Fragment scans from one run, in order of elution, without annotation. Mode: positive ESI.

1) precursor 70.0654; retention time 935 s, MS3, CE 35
53.790 84
55.565 78
55.987 81
57.102 85
61.379 75
62.902 83
63.286 77
65.350 100
66.384 92
68.115 85

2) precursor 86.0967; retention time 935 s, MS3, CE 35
66.740 100
67.734 100

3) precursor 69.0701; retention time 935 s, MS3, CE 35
50.137 75
50.403 77
50.957 82
51.314 86
53.027 77
53.909 70
54.074 77
54.598 81
55.405 100
57.137 88
59.283 74
60.156 77
63.116 70
63.487 84
64.421 81
66.980 70

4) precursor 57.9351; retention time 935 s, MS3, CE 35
51.512 94
55.443 100

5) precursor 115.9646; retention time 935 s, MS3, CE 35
50.328 80
55.416 71
57.647 75
58.458 81
61.081 88
64.886 67
65.375 79
66.796 100
71.784 76
72.086 90
72.669 100
76.649 65
79.057 76
81.564 70
88.600 75
89.413 80
93.870 70
94.753 72
97.297 73
100.748 80
105.896 78

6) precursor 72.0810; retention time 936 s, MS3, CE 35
51.661 81
52.362 60
52.667 67
53.918 69
54.512 71
55.041 65
56.498 60
58.192 59
59.227 77
61.078 73
61.406 80
62.530 63
65.443 67
65.598 74
69.551 69
70.570 100

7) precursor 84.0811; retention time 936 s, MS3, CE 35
51.093 92
61.771 100
66.273 93
67.018 97

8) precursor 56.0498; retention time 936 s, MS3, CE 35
50.865 100
51.599 78
52.161 80
53.381 77
54.227 83

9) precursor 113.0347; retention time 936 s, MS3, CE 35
50.403 86
51.997 67
53.710 90
53.987 88
56.169 89
59.975 71
62.817 91
64.769 82
65.991 80
69.063 69
69.443 83
70.956 87
71.287 91
74.341 96
77.114 87
77.748 86
80.079 78
80.576 83
82.104 81
86.501 100
86.731 85
95.342 77
96.887 76
102.840 86

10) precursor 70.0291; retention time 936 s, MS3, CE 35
65.610 100

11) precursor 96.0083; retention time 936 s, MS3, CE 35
50.515 82
51.201 77
53.431 92
56.729 80
58.302 84
59.266 81
60.000 84
63.744 75
63.778 78
63.831 75
70.402 88
70.858 74
73.923 86
74.261 73
76.354 75
80.139 88
81.197 100
85.197 84
88.976 76

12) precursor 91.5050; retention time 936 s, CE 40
59.931 100
70.748 23
84.597 22
89.455 19

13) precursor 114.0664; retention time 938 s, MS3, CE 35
80.588 100

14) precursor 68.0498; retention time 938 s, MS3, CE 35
58.482 100

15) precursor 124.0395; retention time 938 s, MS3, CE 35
59.594 9
68.809 8
78.034 21
80.050 47
80.611 9
96.044 14
124.039 100

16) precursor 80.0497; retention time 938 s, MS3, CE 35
53.039 17
80.050 100

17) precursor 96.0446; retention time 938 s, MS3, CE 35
59.457 8
68.050 11
78.035 18
78.345 7
83.334 7
89.639 6
96.044 100

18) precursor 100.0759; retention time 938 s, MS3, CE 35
56.050 43
100.076 100

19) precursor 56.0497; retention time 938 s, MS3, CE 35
50.424 52
56.050 100

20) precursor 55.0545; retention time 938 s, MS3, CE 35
53.648 100

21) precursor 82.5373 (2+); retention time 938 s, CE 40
52.895 80
54.582 88
56.965 100

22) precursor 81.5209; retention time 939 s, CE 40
53.039 14
56.965 100
79.055 11

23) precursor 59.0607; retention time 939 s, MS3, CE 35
50.051 100
51.301 98
51.586 80
52.155 81
52.263 77
55.720 81
56.013 88

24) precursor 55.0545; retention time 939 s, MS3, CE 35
51.397 86
51.425 91
52.711 100
52.948 92

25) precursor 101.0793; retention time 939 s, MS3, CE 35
51.922 100
52.285 82
71.763 80

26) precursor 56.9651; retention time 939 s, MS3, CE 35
56.965 100

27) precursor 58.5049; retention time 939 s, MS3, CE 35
50.643 94
52.319 86
53.314 90
54.679 94
56.095 100

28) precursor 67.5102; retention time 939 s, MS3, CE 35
53.880 74
54.064 86
56.628 87
59.424 92
61.289 79
61.421 77
65.489 100

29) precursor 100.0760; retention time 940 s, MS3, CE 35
56.050 41
70.856 18
72.081 17
100.076 100

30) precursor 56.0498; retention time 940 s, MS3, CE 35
52.581 100
52.883 80

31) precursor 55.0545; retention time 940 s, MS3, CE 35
50.236 90
50.722 100

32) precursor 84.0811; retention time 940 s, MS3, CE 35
55.055 8
56.050 54
67.054 5
71.652 4
84.081 100

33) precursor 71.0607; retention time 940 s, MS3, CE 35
55.030 46
56.037 39
71.061 100

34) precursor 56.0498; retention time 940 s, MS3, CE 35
51.938 100
53.316 90

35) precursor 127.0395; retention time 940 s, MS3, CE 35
80.750 23
112.846 28
127.039 100

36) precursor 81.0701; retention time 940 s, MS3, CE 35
50.404 93
51.350 84
52.265 92
53.039 97
56.827 97
58.135 90
58.690 84
59.139 79
61.749 80
61.881 93
67.674 92
71.827 97
75.427 100

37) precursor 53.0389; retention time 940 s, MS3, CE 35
50.027 100
50.959 99

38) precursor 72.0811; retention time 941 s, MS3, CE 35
55.055 38
57.058 49
60.780 25
72.081 100

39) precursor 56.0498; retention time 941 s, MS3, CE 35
55.102 66
56.050 100

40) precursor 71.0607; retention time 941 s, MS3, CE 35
56.037 64
68.433 48
71.061 100

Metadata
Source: Homo sapiens
Acquired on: Thermo Fusion Tribrid Orbitrap
Material: feces
Extract: 80% methanol with 0.1% formic acid
Run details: chromatography: Reversed phase; BEH C18 column (2.1 × 100 mm, 1.7 µm particle size; ); treatment: defined diet
Dataset: Global profiling for human feces
